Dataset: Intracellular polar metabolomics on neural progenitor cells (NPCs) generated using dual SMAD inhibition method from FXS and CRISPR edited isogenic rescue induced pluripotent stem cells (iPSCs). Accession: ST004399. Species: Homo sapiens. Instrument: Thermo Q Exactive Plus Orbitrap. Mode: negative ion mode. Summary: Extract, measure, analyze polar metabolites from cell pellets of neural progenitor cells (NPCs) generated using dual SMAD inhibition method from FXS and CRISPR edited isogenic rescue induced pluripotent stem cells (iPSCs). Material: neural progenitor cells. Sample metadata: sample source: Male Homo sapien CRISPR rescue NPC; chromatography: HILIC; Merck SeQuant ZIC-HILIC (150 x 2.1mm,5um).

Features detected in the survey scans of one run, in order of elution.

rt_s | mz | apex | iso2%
327 | 79.954 | 2.4e5 | -
327 | 338.043 | 1.1e5 | -
327 | 164.071 | 1.0e5 | -
327 | 103.002 | 6.5e4 | -
328 | 115.014 | 9.2e4 | -
330 | 217.083 | 5.3e5 | -
330 | 196.072 | 4.0e5 | -
330 | 158.126 | 6.6e4 | -
331 | 434.172 | 2.0e5 | -
333 | 237.072 | 2.4e5 | -
333 | 448.180 | 2.3e5 | -
333 | 189.003 | 1.2e5 | -
333 | 253.085 | 1.1e5 | -
333 | 155.009 | 8.3e4 | -
333 | 237.107 | 3.2e5 | -
333 | 237.114 | 2.3e5 | -
333 | 237.065 | 1.9e5 | -
333 | 251.105 | 1.6e5 | -
333 | 252.100 | 1.3e5 | -
333 | 264.100 | 8.8e4 | -
333 | 278.116 | 8.4e4 | -
333 | 440.172 | 8.4e4 | -
333 | 260.077 | 8.4e4 | -
333 | 246.099 | 8.4e4 | -
333 | 254.105 | 8.3e4 | -
333 | 222.078 | 8.1e4 | -
333 | 401.161 | 7.9e4 | -
333 | 282.111 | 7.3e4 | -
333 | 271.095 | 7.0e4 | -
333 | 454.188 | 7.0e4 | -
334 | 240.090 | 5.8e5 | -
334 | 237.068 | 2.3e5 | -
334 | 504.189 | 1.3e5 | -
334 | 128.029 | 1.1e5 | -
334 | 145.013 | 1.0e5 | -
334 | 97.180 | 9.0e4 | -
334 | 293.049 | 6.8e4 | -
334 | 477.185 | 5.8e5 | -
334 | 275.048 | 1.2e5 | -
335 | 383.113 | 1.9e5 | -
335 | 266.090 | 1.6e5 | -
335 | 242.068 | 7.8e4 | -
335 | 78.973 | 7.4e4 | -
335 | 218.068 | 6.7e4 | -
335 | 138.055 | 6.6e4 | -
336 | 235.076 | 3.0e5 | -
337 | 259.073 | 7.0e5 | -
337 | 133.051 | 6.8e5 | -
337 | 199.062 | 1.4e5 | -
337 | 176.082 | 1.3e5 | -
337 | 155.035 | 1.2e5 | -
337 | 94.982 | 1.1e5 | -
337 | 190.062 | 9.1e4 | -
337 | 188.093 | 8.8e4 | -
337 | 151.062 | 8.6e4 | -
337 | 114.935 | 7.9e4 | -
337 | 251.070 | 7.7e4 | -
337 | 154.086 | 7.6e4 | -
337 | 150.041 | 6.7e4 | -
337 | 498.176 | 3.9e5 | -
337 | 427.103 | 2.4e5 | -
337 | 337.017 | 7.8e4 | -
337 | 241.092 | 6.9e4 | -
337 | 240.084 | 6.9e4 | -
338 | 129.031 | 2.5e5 | -
338 | 130.929 | 1.0e5 | -
338 | 103.002 | 8.9e4 | -
338 | 126.055 | 8.8e4 | -
338 | 141.066 | 6.6e4 | -
339 | 236.977 | 2.4e5 | -
339 | 237.211 | 2.2e5 | -
340 | 237.054 | 2.1e5 | -
340 | 261.069 | 7.3e4 | -
340 | 579.208 | 3.9e5 | -
340 | 277.071 | 6.9e4 | -
341 | 126.904 | 1.5e5 | -
341 | 128.029 | 1.2e5 | -
341 | 157.086 | 9.1e4 | -
341 | 513.147 | 4.4e5 | 18
341 | 372.146 | 9.9e4 | -
344 | 499.168 | 1.3e5 | -
344 | 140.985 | 1.3e5 | -
344 | 411.108 | 1.3e5 | -
344 | 237.205 | 1.1e5 | -
344 | 99.044 | 1.1e5 | -
344 | 95.060 | 8.3e4 | -
344 | 315.069 | 1.2e5 | -
344 | 549.014 | 1.1e5 | -
345 | 108.019 | 5.7e5 | -
345 | 94.003 | 3.2e5 | -
345 | 138.066 | 3.2e5 | -
345 | 76.003 | 2.3e5 | -
345 | 98.035 | 2.0e5 | -
345 | 79.956 | 1.9e5 | -
345 | 152.046 | 1.9e5 | -
345 | 115.014 | 1.9e5 | -
345 | 94.976 | 1.5e5 | -
345 | 97.003 | 1.5e5 | -
345 | 177.041 | 1.3e5 | -
345 | 140.045 | 1.3e5 | -
345 | 104.024 | 1.3e5 | -
345 | 94.040 | 1.2e5 | -
345 | 151.061 | 1.2e5 | -
345 | 79.029 | 1.2e5 | -
345 | 180.077 | 1.1e5 | -
345 | 132.038 | 1.1e5 | -
345 | 100.003 | 1.1e5 | -
345 | 136.039 | 1.0e5 | -
345 | 84.019 | 1.0e5 | -
345 | 137.071 | 9.8e4 | -
345 | 136.014 | 8.5e4 | -
345 | 141.030 | 8.0e4 | -
345 | 100.998 | 7.8e4 | -
345 | 201.089 | 7.8e4 | -
345 | 125.071 | 6.5e4 | -
346 | 302.052 | 1.1e5 | -
347 | 108.032 | 9.8e4 | -
347 | 419.043 | 8.9e4 | -
347 | 164.071 | 8.0e4 | -
347 | 226.110 | 7.9e4 | -
347 | 138.055 | 7.5e4 | -
347 | 218.068 | 7.4e4 | -
347 | 175.025 | 6.8e4 | -
347 | 170.046 | 6.8e4 | -
347 | 126.030 | 6.7e4 | -
348 | 106.980 | 5.5e5 | -
348 | 126.019 | 3.7e5 | -
348 | 302.001 | 3.3e5 | -
348 | 320.062 | 1.5e5 | -
348 | 171.102 | 1.0e5 | -
348 | 174.022 | 9.1e4 | -
348 | 139.003 | 6.8e4 | -
348 | 437.171 | 8.2e4 | -
350 | 203.082 | 2.4e5 | -
350 | 135.011 | 1.5e5 | -
350 | 165.019 | 8.2e4 | -
351 | 144.029 | 5.3e5 | -
351 | 192.033 | 1.0e5 | -
351 | 299.066 | 7.6e4 | -
353 | 187.072 | 3.1e5 | -
353 | 567.012 | 2.7e5 | 22
353 | 322.009 | 6.8e4 | -
354 | 133.051 | 6.4e5 | -
354 | 116.927 | 4.5e5 | -
354 | 155.045 | 1.2e5 | -
354 | 140.046 | 1.1e5 | -
354 | 115.050 | 1.0e5 | -
354 | 84.019 | 9.5e4 | -
354 | 218.068 | 9.5e4 | -
354 | 117.045 | 9.3e4 | -
354 | 215.056 | 8.5e4 | -
354 | 172.969 | 7.7e4 | -
354 | 154.061 | 6.9e4 | -
354 | 176.001 | 6.9e4 | -
354 | 125.071 | 6.8e4 | -
355 | 84.044 | 2.2e5 | -
355 | 155.082 | 1.9e5 | -
355 | 241.084 | 1.2e5 | -
355 | 232.084 | 1.1e5 | -
355 | 70.028 | 9.2e4 | -
355 | 172.070 | 7.7e4 | -
355 | 96.044 | 7.6e4 | -
355 | 103.002 | 7.0e4 | -
356 | 406.127 | 1.0e5 | -
357 | 74.023 | 6.8e5 | -
357 | 93.033 | 5.5e5 | -
357 | 104.034 | 1.7e5 | -
357 | 162.041 | 8.4e4 | -
358 | 124.990 | 3.8e5 | -
358 | 397.989 | 2.7e5 | 16
358 | 320.011 | 2.6e5 | -
358 | 338.073 | 2.1e5 | -
358 | 189.040 | 1.5e5 | -
358 | 272.884 | 9.0e4 | -
360 | 169.051 | 1.6e5 | -
360 | 267.066 | 1.3e5 | -
360 | 190.035 | 7.8e4 | -
360 | 187.098 | 7.0e4 | -
361 | 94.976 | 1.6e5 | -
361 | 93.045 | 9.5e4 | -
361 | 203.067 | 9.2e4 | -
361 | 74.992 | 7.1e4 | -
363 | 89.013 | 3.2e5 | -
363 | 183.067 | 3.2e5 | -
363 | 201.078 | 3.0e5 | -
363 | 196.062 | 2.5e5 | -
363 | 135.030 | 2.2e5 | -
363 | 228.089 | 2.2e5 | -
363 | 155.035 | 2.0e5 | -
363 | 211.073 | 1.9e5 | -
363 | 204.089 | 1.7e5 | -
363 | 226.073 | 1.7e5 | -
363 | 239.105 | 1.6e5 | -
363 | 188.093 | 1.5e5 | -
363 | 199.062 | 1.5e5 | -
363 | 213.078 | 1.5e5 | -
363 | 115.029 | 1.5e5 | -
363 | 212.057 | 1.4e5 | -
363 | 182.046 | 1.4e5 | -
363 | 227.105 | 1.3e5 | -
363 | 203.057 | 1.3e5 | -
363 | 172.051 | 1.3e5 | -
363 | 147.055 | 1.2e5 | -
363 | 224.094 | 1.2e5 | -
363 | 185.046 | 1.2e5 | -
363 | 217.072 | 1.2e5 | -
363 | 162.030 | 1.1e5 | -
363 | 170.046 | 1.1e5 | -
363 | 215.093 | 1.1e5 | -
363 | 153.030 | 9.5e4 | -
363 | 139.039 | 9.5e4 | -
363 | 136.014 | 8.9e4 | -
363 | 144.019 | 8.6e4 | -
363 | 264.101 | 8.3e4 | -
363 | 246.099 | 8.0e4 | -
363 | 257.116 | 7.5e4 | -
363 | 226.085 | 7.5e4 | -
363 | 192.077 | 7.2e4 | -
363 | 270.111 | 7.1e4 | -
364 | 167.034 | 9.1e4 | -
364 | 152.034 | 8.7e4 | -
364 | 156.954 | 7.1e4 | -
365 | 156.951 | 8.6e4 | -
365 | 96.044 | 6.6e4 | -
367 | 194.905 | 5.1e5 | -
367 | 195.905 | 8.0e4 | -
368 | 94.976 | 1.3e5 | -
368 | 145.061 | 8.5e4 | -
368 | 121.003 | 8.1e4 | -
370 | 312.172 | 1.3e5 | -
370 | 161.008 | 8.8e4 | -
370 | 134.017 | 7.1e4 | -
371 | 133.050 | 4.0e5 | -
371 | 113.034 | 2.0e5 | -
371 | 108.995 | 1.9e5 | -
371 | 94.976 | 1.5e5 | -
371 | 103.002 | 1.1e5 | -
371 | 155.045 | 1.0e5 | -
371 | 136.990 | 9.7e4 | -
371 | 168.049 | 8.4e4 | -
373 | 265.148 | 2.4e5 | -
373 | 156.954 | 6.7e4 | -
373 | 140.045 | 6.7e4 | -
374 | 127.075 | 1.2e5 | -
374 | 192.033 | 9.1e4 | -
374 | 170.081 | 8.4e4 | -
374 | 143.070 | 8.3e4 | -
375 | 311.169 | 6.4e5 | -
375 | 110.975 | 2.6e5 | -
375 | 157.025 | 1.4e5 | -
377 | 145.013 | 2.1e5 | -
377 | 146.024 | 1.1e5 | -
377 | 193.090 | 9.2e4 | -
377 | 137.986 | 8.7e4 | -
378 | 133.051 | 6.6e5 | -
378 | 135.030 | 2.1e5 | -
378 | 94.992 | 1.8e5 | -
378 | 109.028 | 1.3e5 | -
378 | 266.116 | 9.5e4 | -
378 | 78.973 | 7.2e4 | -
378 | 225.077 | 6.7e4 | -
378 | 175.954 | 6.5e4 | -
380 | 194.939 | 3.4e5 | -
380 | 94.975 | 1.5e5 | -
380 | 134.972 | 1.4e5 | -
380 | 171.102 | 1.1e5 | -
380 | 235.953 | 6.6e4 | -
381 | 256.059 | 6.6e4 | -
383 | 313.931 | 1.2e5 | -
383 | 162.959 | 9.3e4 | -
383 | 154.086 | 7.0e4 | -
383 | 151.025 | 6.8e4 | -
383 | 197.093 | 6.5e4 | -
384 | 191.019 | 6.6e5 | -
384 | 133.051 | 6.3e5 | -
384 | 79.956 | 1.3e5 | -
384 | 326.188 | 1.3e5 | -
384 | 170.046 | 1.1e5 | -
384 | 149.035 | 1.0e5 | -
384 | 189.003 | 7.9e4 | -
384 | 215.056 | 7.1e4 | -
384 | 173.056 | 6.6e4 | -
384 | 339.200 | 2.6e5 | -
386 | 139.006 | 2.4e5 | -
386 | 234.933 | 9.2e4 | -
386 | 172.949 | 8.5e4 | -
387 | 325.185 | 6.0e5 | -
387 | 152.995 | 2.2e5 | -
387 | 166.017 | 1.8e5 | -
387 | 196.062 | 1.8e5 | -
387 | 191.093 | 1.6e5 | -
387 | 290.037 | 1.4e5 | -
387 | 156.056 | 1.4e5 | -
387 | 158.071 | 1.4e5 | -
387 | 158.035 | 1.4e5 | -
387 | 211.073 | 1.3e5 | -
387 | 169.051 | 1.2e5 | -
387 | 140.045 | 1.1e5 | -
387 | 176.082 | 8.8e4 | -
387 | 187.081 | 7.6e4 | -
387 | 180.077 | 7.2e4 | -
388 | 133.051 | 6.9e5 | -
388 | 135.030 | 2.1e5 | -
388 | 150.030 | 2.1e5 | -
388 | 228.089 | 1.5e5 | -
388 | 155.035 | 1.2e5 | -
388 | 203.057 | 1.1e5 | -
388 | 99.044 | 1.0e5 | -
388 | 115.050 | 1.0e5 | -
388 | 115.014 | 1.0e5 | -
388 | 188.093 | 1.0e5 | -
388 | 98.035 | 9.7e4 | -
388 | 110.043 | 9.1e4 | -
388 | 147.055 | 9.0e4 | -
388 | 96.044 | 8.9e4 | -
388 | 141.066 | 8.6e4 | -
388 | 212.057 | 8.5e4 | -
388 | 158.054 | 7.7e4 | -
388 | 136.039 | 7.6e4 | -
388 | 187.073 | 7.4e4 | -
388 | 95.060 | 7.3e4 | -
388 | 172.070 | 7.1e4 | -
388 | 117.045 | 7.0e4 | -
388 | 136.014 | 6.8e4 | -
390 | 297.153 | 2.8e5 | -
390 | 294.889 | 2.2e5 | -
390 | 185.056 | 7.7e4 | -
390 | 137.986 | 7.6e4 | -
391 | 152.001 | 6.3e5 | -
391 | 293.891 | 2.5e5 | -
391 | 140.071 | 1.9e5 | -
391 | 187.097 | 1.6e5 | -
391 | 220.083 | 6.5e4 | -
393 | 370.869 | 2.3e5 | -
393 | 311.902 | 1.7e5 | -
393 | 137.940 | 1.7e5 | -
393 | 122.071 | 1.0e5 | -
393 | 172.969 | 9.0e4 | -
393 | 217.072 | 8.5e4 | -
393 | 100.003 | 7.8e4 | -
393 | 136.998 | 7.5e4 | -
393 | 154.086 | 7.5e4 | -
394 | 134.017 | 6.6e4 | -
396 | 77.968 | 4.3e5 | -
396 | 298.157 | 7.0e4 | -
397 | 94.976 | 1.6e5 | -
397 | 94.991 | 1.6e5 | -
398 | 133.051 | 6.1e5 | -
398 | 89.013 | 1.8e5 | -
398 | 132.019 | 9.7e4 | -
398 | 213.078 | 9.5e4 | -
398 | 162.030 | 7.9e4 | -
398 | 108.032 | 7.1e4 | -
400 | 94.003 | 1.1e5 | -
400 | 190.035 | 1.1e5 | -
400 | 215.093 | 9.6e4 | -
400 | 195.051 | 8.2e4 | -
400 | 94.950 | 6.8e4 | -
401 | 120.065 | 4.4e5 | -
401 | 251.101 | 1.5e5 | -
401 | 376.119 | 1.0e5 | -
401 | 145.061 | 7.4e4 | -
403 | 288.022 | 2.9e5 | -
403 | 128.009 | 1.3e5 | -
403 | 200.023 | 7.7e4 | -
403 | 132.029 | 7.1e4 | -
404 | 74.992 | 9.1e4 | -
404 | 355.034 | 8.6e4 | -
404 | 134.017 | 7.6e4 | -
404 | 168.049 | 7.1e4 | -
404 | 117.055 | 6.6e4 | -
406 | 156.066 | 7.1e4 | -
407 | 93.033 | 5.7e5 | -
407 | 156.943 | 3.9e5 | -
407 | 151.060 | 3.1e5 | -
407 | 121.028 | 2.3e5 | -
407 | 202.048 | 1.7e5 | -
407 | 100.984 | 1.4e5 | -
407 | 145.013 | 8.3e4 | -
407 | 163.039 | 8.0e4 | -
407 | 187.108 | 6.7e4 | -
407 | 354.032 | 4.8e5 | -
407 | 383.123 | 9.9e4 | -
408 | 228.089 | 2.0e5 | -
408 | 178.072 | 1.0e5 | -
408 | 391.155 | 8.8e4 | -
408 | 132.038 | 8.2e4 | -
408 | 432.010 | 8.1e4 | -
408 | 246.099 | 7.5e4 | -
408 | 227.093 | 6.7e4 | -
410 | 186.078 | 6.3e5 | -
410 | 150.066 | 6.1e5 | -
410 | 147.067 | 5.8e5 | -
410 | 162.066 | 4.6e5 | -
410 | 144.056 | 3.8e5 | -
410 | 172.062 | 3.7e5 | -
410 | 198.078 | 3.6e5 | -
410 | 173.046 | 3.5e5 | -
410 | 202.073 | 3.5e5 | -
410 | 160.051 | 3.3e5 | -
